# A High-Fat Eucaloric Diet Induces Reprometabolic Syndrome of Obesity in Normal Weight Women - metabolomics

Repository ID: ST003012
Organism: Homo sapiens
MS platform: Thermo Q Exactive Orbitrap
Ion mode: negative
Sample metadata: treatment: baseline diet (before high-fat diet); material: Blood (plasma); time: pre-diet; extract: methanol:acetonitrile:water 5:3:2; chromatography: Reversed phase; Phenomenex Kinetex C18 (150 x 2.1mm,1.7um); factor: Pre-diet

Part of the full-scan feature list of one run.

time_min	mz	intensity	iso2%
2.14	497.168	6.0e4	-
2.14	361.242	5.9e4	-
2.14	319.177	5.3e4	-
2.14	341.252	5.1e4	-
2.14	385.171	1.4e5	-
2.14	213.186	8.4e4	-
2.14	404.256	7.7e4	-
2.15	211.134	2.8e5	-
2.15	437.291	1.7e5	-
2.15	172.070	6.0e4	-
2.15	467.208	5.6e4	-
2.15	830.592	5.3e4	-
2.15	373.260	5.0e4	-
2.15	451.307	3.3e5	-
2.15	459.203	3.2e5	-
2.15	285.186	1.5e5	-
2.15	877.580	9.1e4	-
2.15	329.234	6.6e4	-
2.15	112.986	4.7e4	-
2.16	412.172	4.5e5	-
2.16	419.152	3.0e5	-
2.16	816.577	2.8e5	-
2.16	229.181	2.7e5	-
2.16	433.152	1.9e5	-
2.16	487.419	1.4e5	-
2.16	225.110	1.3e5	-
2.16	481.266	1.0e5	-
2.16	297.207	8.9e4	-
2.16	283.109	8.0e4	-
2.16	327.218	6.3e4	-
2.16	871.692	5.9e4	-
2.16	853.576	5.9e4	-
2.16	94.509	4.6e4	-
2.16	446.171	4.2e5	-
2.16	285.207	3.4e5	-
2.16	417.268	3.1e5	-
2.16	241.181	2.5e5	-
2.16	421.149	1.3e5	-
2.16	371.244	1.2e5	-
2.16	463.329	1.1e5	-
2.16	653.359	8.2e4	-
2.16	445.369	7.3e4	-
2.16	147.030	5.4e4	-
2.16	168.077	5.0e4	-
2.17	890.593	2.8e5	-
2.17	793.580	2.0e5	-
2.17	867.591	1.2e5	-
2.17	827.565	9.1e4	-
2.17	193.073	6.8e4	-
2.17	255.100	5.4e4	-
2.17	96.177	4.0e4	-
2.17	197.097	1.7e5	-
2.17	841.580	1.5e5	-
2.17	420.153	8.9e4	-
2.17	844.608	6.3e4	-
2.17	565.397	6.0e4	-
2.17	85.028	6.0e4	-
2.17	474.880	5.1e4	-
2.18	428.874	9.7e4	-
2.18	158.975	4.2e4	-
2.19	91.020	2.0e5	-
2.19	225.149	1.4e5	-
2.19	339.236	9.1e4	-
2.19	381.196	6.1e4	-
2.19	868.604	4.4e4	-
2.20	91.021	4.8e5	-
2.20	297.047	2.6e5	-
2.20	413.166	1.9e5	-
2.20	359.085	1.6e5	-
2.20	253.181	1.6e5	-
2.20	354.203	1.1e5	-
2.20	351.181	6.6e4	-
2.20	411.385	1.6e5	-
2.20	323.223	8.5e4	-
2.20	501.111	5.8e4	-
2.20	84.020	5.2e4	-
2.21	421.300	9.0e4	-
2.21	343.268	8.2e4	-
2.21	132.019	4.8e4	-
2.21	335.223	4.0e4	-
2.21	153.030	4.0e4	-
2.21	353.208	1.6e5	-
2.21	701.533	7.2e4	-
2.21	242.176	4.2e4	-
2.21	418.344	4.0e4	-
2.22	792.576	4.3e5	-
2.22	791.565	3.9e5	-
2.22	257.176	3.2e5	-
2.22	840.577	2.9e5	-
2.22	818.592	2.8e5	-
2.22	451.307	2.7e5	-
2.22	891.596	1.8e5	-
2.22	842.589	8.7e4	-
2.22	96.066	7.8e4	-
2.22	437.291	1.6e5	-
2.22	820.607	1.2e5	-
2.22	315.254	1.0e5	-
2.23	299.223	7.2e4	-
2.23	285.186	7.0e4	-
2.23	152.082	4.5e4	-
